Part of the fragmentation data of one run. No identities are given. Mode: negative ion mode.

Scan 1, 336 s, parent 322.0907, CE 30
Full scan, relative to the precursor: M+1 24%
VERY STRONG (>70%): 88.043

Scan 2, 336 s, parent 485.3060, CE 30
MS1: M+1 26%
VERY STRONG (>70%): 485.307
MEDIUM (10-30%): 145.094, 228.172
WEAK (<10%): 441.204

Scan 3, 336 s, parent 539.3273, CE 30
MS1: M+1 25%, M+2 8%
VERY STRONG (>70%): 539.328
WEAK (<10%): 114.054, 134.046, 195.085, 228.173, 382.231, 382.253

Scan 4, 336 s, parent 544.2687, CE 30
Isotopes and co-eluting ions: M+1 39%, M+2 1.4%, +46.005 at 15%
VERY STRONG (>70%): 544.272
STRONG (30-70%): 500.247

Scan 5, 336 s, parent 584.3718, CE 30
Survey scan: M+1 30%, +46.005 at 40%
VERY STRONG (>70%): 584.356
MEDIUM (10-30%): 584.297, 584.333, 584.383

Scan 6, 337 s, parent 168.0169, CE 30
VERY STRONG (>70%): 41.016
MEDIUM (10-30%): 41.999

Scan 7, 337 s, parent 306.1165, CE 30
VERY STRONG (>70%): 88.044
STRONG (30-70%): 152.029

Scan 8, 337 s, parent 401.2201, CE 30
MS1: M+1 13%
VERY STRONG (>70%): 88.041, 130.060
STRONG (30-70%): 183.122
MEDIUM (10-30%): 141.101, 145.062
WEAK (<10%): 59.016, 152.069

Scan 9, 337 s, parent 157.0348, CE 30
VERY STRONG (>70%): 59.014

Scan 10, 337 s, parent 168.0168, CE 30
VERY STRONG (>70%): 41.016

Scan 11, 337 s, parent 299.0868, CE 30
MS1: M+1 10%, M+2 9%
VERY STRONG (>70%): 88.040
MEDIUM (10-30%): 130.063

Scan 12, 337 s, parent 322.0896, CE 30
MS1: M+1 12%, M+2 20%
VERY STRONG (>70%): 88.045
WEAK (<10%): 61.991

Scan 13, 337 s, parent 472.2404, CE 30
VERY STRONG (>70%): 442.248, 454.226
STRONG (30-70%): 257.155
MEDIUM (10-30%): 179.051, 196.064, 240.138

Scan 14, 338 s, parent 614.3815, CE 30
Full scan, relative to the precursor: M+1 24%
VERY STRONG (>70%): 570.357
STRONG (30-70%): 515.322
MEDIUM (10-30%): 471.300

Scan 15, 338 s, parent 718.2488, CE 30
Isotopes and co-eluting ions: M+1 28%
VERY STRONG (>70%): 587.186
WEAK (<10%): 88.038, 130.059

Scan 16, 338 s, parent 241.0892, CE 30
VERY STRONG (>70%): 142.987
STRONG (30-70%): 41.998, 59.014

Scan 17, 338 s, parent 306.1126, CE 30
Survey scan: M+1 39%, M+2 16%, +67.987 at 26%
VERY STRONG (>70%): 264.081
MEDIUM (10-30%): 88.045

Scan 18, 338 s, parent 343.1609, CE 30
VERY STRONG (>70%): 283.275
STRONG (30-70%): 88.038

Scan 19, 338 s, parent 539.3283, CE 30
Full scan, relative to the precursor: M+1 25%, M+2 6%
VERY STRONG (>70%): 539.331
MEDIUM (10-30%): 382.246, 522.308
WEAK (<10%): 228.165, 228.179, 270.156

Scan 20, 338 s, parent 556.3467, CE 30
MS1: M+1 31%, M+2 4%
VERY STRONG (>70%): 556.351
WEAK (<10%): 299.198

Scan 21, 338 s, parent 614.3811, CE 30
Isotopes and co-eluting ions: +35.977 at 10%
VERY STRONG (>70%): 614.375
MEDIUM (10-30%): 570.343

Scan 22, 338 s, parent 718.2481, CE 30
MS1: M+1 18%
VERY STRONG (>70%): 587.182
MEDIUM (10-30%): 130.062

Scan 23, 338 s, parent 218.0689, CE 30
VERY STRONG (>70%): 59.014

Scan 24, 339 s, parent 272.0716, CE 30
VERY STRONG (>70%): 170.028
MEDIUM (10-30%): 60.991, 88.043
WEAK (<10%): 168.006

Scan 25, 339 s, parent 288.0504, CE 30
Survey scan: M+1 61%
VERY STRONG (>70%): 88.042

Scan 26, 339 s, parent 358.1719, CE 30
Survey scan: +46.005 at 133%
VERY STRONG (>70%): 144.077, 186.121
STRONG (30-70%): 88.041

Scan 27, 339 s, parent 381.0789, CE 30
VERY STRONG (>70%): 130.067, 199.059

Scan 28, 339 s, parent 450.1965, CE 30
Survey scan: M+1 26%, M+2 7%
VERY STRONG (>70%): 432.185, 450.203
STRONG (30-70%): 180.114, 242.115, 432.204
MEDIUM (10-30%): 198.123

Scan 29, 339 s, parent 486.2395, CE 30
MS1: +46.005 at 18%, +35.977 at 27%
VERY STRONG (>70%): 486.238
MEDIUM (10-30%): 229.174, 354.154, 371.212, 442.319, 468.228

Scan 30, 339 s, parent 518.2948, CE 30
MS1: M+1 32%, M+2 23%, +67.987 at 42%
VERY STRONG (>70%): 488.228
STRONG (30-70%): 227.145, 412.237

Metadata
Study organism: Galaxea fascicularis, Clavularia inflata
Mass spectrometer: ABI Sciex 6600 TripleTOF
Study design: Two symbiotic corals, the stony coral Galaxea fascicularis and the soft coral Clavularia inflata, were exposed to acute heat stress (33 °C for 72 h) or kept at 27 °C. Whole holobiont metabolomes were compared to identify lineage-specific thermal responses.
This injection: time: 72 h; method: HILIC, negative mode; material: whole coral holobiont; treatment: control (27 °C)
Dataset: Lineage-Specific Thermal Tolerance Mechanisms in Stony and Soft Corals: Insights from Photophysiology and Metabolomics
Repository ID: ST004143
